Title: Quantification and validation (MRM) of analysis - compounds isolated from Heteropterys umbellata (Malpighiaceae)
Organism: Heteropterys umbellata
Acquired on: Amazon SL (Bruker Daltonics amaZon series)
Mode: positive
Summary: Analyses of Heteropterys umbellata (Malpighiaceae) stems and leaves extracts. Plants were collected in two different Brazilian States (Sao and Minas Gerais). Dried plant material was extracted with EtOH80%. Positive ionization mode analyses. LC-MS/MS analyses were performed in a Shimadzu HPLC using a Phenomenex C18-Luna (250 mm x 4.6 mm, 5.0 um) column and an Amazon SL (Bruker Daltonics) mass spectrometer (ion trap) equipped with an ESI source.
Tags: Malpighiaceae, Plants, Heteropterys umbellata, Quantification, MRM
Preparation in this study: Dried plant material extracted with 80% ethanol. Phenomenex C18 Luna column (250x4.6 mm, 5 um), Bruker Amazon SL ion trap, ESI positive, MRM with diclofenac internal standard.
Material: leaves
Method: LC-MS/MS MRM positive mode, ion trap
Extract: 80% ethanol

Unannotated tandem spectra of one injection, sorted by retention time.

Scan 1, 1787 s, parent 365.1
365.4 265
365.2 999
363.1 345

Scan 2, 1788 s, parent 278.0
278.3 292
278.0 999
276.2 162
276.1 398

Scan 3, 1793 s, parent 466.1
466.2 999
464.1 116

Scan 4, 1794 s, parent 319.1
319.5 242
319.2 999
317.2 684
317.0 967

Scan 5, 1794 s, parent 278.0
278.3 829
278.0 999
276.2 639

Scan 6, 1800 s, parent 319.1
319.2 399
318.8 414
317.2 465
317.0 999

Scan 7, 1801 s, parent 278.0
278.3 470
278.0 999
276.2 66
276.1 274

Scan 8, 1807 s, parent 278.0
278.1 371
277.9 999
276.3 296
276.0 501

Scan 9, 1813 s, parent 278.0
278.0 999
276.3 70
276.2 387

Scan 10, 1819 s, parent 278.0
278.3 294
278.0 999
276.2 489

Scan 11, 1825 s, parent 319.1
319.1 999
317.4 338

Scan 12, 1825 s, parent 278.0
278.3 408
278.0 999
276.2 745

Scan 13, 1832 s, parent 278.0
278.3 321
278.1 999
276.2 531

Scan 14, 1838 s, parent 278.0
278.4 165
278.0 999
276.2 232
141.9 51

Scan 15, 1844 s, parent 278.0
278.3 563
277.9 999
276.1 423
141.9 78

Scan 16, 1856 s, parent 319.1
319.3 999
319.0 606
317.3 955

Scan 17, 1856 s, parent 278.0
278.1 999
276.1 180

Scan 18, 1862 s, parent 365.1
365.3 999

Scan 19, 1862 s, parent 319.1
319.3 999
319.0 302
317.3 994

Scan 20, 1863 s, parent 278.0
278.2 146
278.0 149
277.4 59
277.1 999

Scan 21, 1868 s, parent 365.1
365.2 999
363.1 385

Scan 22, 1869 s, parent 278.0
278.3 631
278.0 999
276.2 578

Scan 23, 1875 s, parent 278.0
278.3 442
278.1 555
277.9 817
276.2 999

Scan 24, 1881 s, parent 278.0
278.2 452
278.0 659
276.3 331
276.1 999

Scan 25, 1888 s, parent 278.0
278.2 127
278.0 999
276.5 58
276.3 112
276.1 644

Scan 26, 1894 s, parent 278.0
278.2 180
278.0 999
276.5 68
276.2 288

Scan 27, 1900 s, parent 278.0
278.1 999
276.2 245

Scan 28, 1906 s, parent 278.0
278.1 999
276.3 18
276.2 194

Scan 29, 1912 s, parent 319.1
319.1 230
319.0 999
317.2 44

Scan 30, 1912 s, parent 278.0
278.3 381
278.0 999
276.1 476

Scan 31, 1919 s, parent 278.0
278.4 277
278.1 113
278.0 999
276.1 548

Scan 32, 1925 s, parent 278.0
278.1 999
276.1 919

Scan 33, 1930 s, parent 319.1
319.2 999

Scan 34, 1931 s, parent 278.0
278.1 999
276.1 773

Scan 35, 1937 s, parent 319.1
319.2 999
319.0 511
317.1 101

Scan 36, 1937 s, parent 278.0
278.1 999
276.1 654

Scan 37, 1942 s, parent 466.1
466.2 135
465.5 250
465.2 999

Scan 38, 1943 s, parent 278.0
278.2 119
278.1 999
276.1 598

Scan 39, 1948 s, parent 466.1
466.2 154
465.5 281
465.2 999

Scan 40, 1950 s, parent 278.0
278.1 999
276.5 310
276.1 910

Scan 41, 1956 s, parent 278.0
278.1 999
276.5 163
276.1 439

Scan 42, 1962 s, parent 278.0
278.1 999
276.2 394

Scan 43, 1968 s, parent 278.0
278.1 423
278.0 999
276.2 369

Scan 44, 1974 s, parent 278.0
278.2 999
276.2 372

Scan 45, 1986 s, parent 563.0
561.5 425
545.3 543
544.3 814
531.2 618
489.3 510
403.1 573
371.2 607
357.2 999
341.2 585
329.1 798
325.1 504
283.1 529
269.1 517
255.1 822

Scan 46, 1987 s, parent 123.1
123.3 999
96.1 3

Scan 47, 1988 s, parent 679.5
668.9 437
591.4 343
549.2 579
543.3 278
534.7 348
531.1 324
427.2 296
425.2 452
399.2 318
397.1 639
354.2 269
345.1 999
343.2 740
239.1 267

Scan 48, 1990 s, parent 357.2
284.5 100
284.1 999
271.1 278
223.3 250
209.1 360
195.4 122
194.9 967

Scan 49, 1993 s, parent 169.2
169.0 48
151.5 45
151.2 303
150.1 62
141.1 94
127.4 38
126.2 28
123.6 36
123.3 198
111.2 38
110.3 72
109.7 147
109.3 999
108.4 70

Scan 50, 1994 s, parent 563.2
545.3 595
544.2 787
527.3 547
431.2 579
429.2 836
357.1 665
347.2 627
343.0 722
325.2 534
315.1 509
295.1 597
213.1 499
209.1 999
181.1 532

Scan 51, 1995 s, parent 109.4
82.7 325
82.2 53
82.0 123
81.7 999

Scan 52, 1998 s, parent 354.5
354.3 241
336.3 73
335.6 30
335.2 208
333.3 34
332.4 32
331.7 148
331.3 999
313.2 230
307.2 40
295.1 56
275.1 42
235.2 32
113.4 43

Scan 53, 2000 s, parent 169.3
169.1 67
151.5 34
151.1 251
150.0 30
142.2 21
141.2 122
124.3 38
123.7 23
123.2 232
110.2 61
109.8 125
109.3 999
107.3 20
81.6 30

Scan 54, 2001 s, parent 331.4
331.7 173
331.3 999
313.2 51
295.2 60
169.1 64
129.2 14

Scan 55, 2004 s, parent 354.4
354.3 250
336.2 56
335.3 190
331.7 118
331.3 999
313.3 167
307.2 102
293.2 60
270.2 50
249.9 57
209.0 77
203.1 51
179.0 119
155.0 56

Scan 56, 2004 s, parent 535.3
516.2 424
461.2 690
387.2 453
329.1 806
298.9 586
281.1 544
271.1 654
269.1 999
255.1 855
253.1 558
239.1 454
211.1 439
197.1 503
195.0 570

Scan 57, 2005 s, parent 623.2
483.2 374
476.2 407
383.1 401
362.2 481
358.1 405
341.1 553
327.1 424
313.0 999
308.1 463
276.8 380
271.0 508
270.1 492
269.1 431
197.0 519

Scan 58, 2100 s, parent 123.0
123.3 999
122.3 24
